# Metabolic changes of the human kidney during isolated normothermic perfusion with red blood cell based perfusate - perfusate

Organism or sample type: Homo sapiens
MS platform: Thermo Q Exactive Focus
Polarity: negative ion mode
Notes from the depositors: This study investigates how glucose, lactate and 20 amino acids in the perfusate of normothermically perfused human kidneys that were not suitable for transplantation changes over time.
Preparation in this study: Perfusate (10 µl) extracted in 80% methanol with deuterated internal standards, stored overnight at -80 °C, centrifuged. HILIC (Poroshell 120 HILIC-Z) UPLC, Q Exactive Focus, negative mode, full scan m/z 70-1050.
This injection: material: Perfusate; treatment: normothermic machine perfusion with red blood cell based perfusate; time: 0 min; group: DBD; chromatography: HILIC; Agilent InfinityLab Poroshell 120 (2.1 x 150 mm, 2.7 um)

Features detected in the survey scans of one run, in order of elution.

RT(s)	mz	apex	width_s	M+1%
735	287.082	1.9e5	31	-
735	212.957	1.3e5	10	-
735	312.868	1.2e5	11	-
735	133.077	1.1e5	62	-
735	759.779	4.2e4	12	-
735	117.056	4.1e4	13	-
735	212.829	3.7e4	3	-
735	467.047	1.1e5	10	-
735	640.751	7.7e4	11	-
735	236.861	3.9e4	4	-
735	624.776	3.1e4	4	-
735	151.040	3.0e4	16	-
735	145.050	3.0e4	8	-
735	290.889	2.0e5	16	-
735	214.916	1.8e5	16	-
735	408.866	1.1e5	9	-
735	258.918	7.6e4	8	-
735	386.034	7.2e4	10	-
735	287.397	6.6e4	11	-
735	264.961	5.6e4	15	-
735	196.895	4.3e4	3	-
736	466.787	5.4e4	9	-
736	245.015	3.6e4	7	-
736	172.958	7.4e4	10	-
736	603.796	4.6e4	2	-
736	410.845	4.2e4	10	-
736	384.055	2.0e5	15	-
736	256.947	1.6e5	14	-
736	250.868	1.1e5	11	-
736	346.855	1.0e5	11	-
736	174.012	7.0e4	21	-
736	351.095	4.8e4	6	-
736	258.944	3.3e4	5	-
737	192.957	2.6e5	14	-
737	116.959	9.1e4	10	-
737	348.845	6.8e4	12	-
737	199.957	5.0e4	6	-
737	294.903	4.7e4	7	-
737	145.077	3.7e4	3	-
737	343.322	3.2e4	5	-
737	175.015	2.3e5	2	-
737	111.000	7.1e4	23	-
737	196.926	6.4e4	6	-
737	186.077	5.4e4	6	-
737	816.711	4.1e4	12	-
737	113.024	3.9e4	8	-
737	482.032	3.3e4	10	-
737	213.916	2.1e5	17	-
737	95.986	4.9e4	13	-
737	154.966	4.1e4	7	-
737	352.943	3.5e4	7	-
737	116.978	2.9e4	6	-
738	432.300	4.1e4	11	-
738	444.796	3.5e4	7	-
738	366.044	3.0e4	2	-
738	158.995	2.4e5	14	-
738	159.992	9.8e4	17	-
738	446.073	6.5e4	4	-
738	224.096	5.7e4	14	-
738	164.011	5.7e4	8	-
738	153.992	4.1e4	7	-
738	427.835	3.3e4	10	-
738	160.949	1.4e5	14	-
738	344.319	1.1e5	16	-
738	139.994	7.3e4	12	-
738	160.968	5.1e4	4	-
738	248.973	4.3e4	5	-
738	662.732	3.6e4	4	-
738	385.057	3.5e4	8	-
738	270.935	3.0e4	4	-
738	537.953	3.0e4	5	-
739	139.975	1.5e5	12	-
739	348.104	9.8e4	10	-
739	311.352	3.3e4	4	-
739	83.033	3.1e4	7	-
739	445.079	6.7e4	13	-
739	290.934	4.4e4	10	-
739	399.837	3.6e4	11	-
739	546.790	3.3e4	5	-
739	168.050	7.2e4	5	-
739	481.987	7.0e4	3	-
739	309.900	4.9e4	13	-
739	394.872	4.3e4	14	-
739	79.957	3.1e4	4	-
740	344.818	4.3e4	18	-
740	348.000	2.8e4	3	-
740	125.900	4.3e4	5	-
740	194.946	4.2e4	3	-
740	762.782	3.5e4	5	-
741	187.107	8.0e4	5	-
741	76.979	7.8e4	6	-
741	119.070	4.5e4	5	-
741	139.017	4.0e4	2	-
741	586.822	2.3e5	6	-
741	207.014	5.1e4	5	-
741	392.892	1.5e5	6	-
741	168.050	7.7e4	8	-
741	624.777	7.3e4	5	-
741	174.905	6.2e4	3	-
741	582.000	5.6e4	7	-
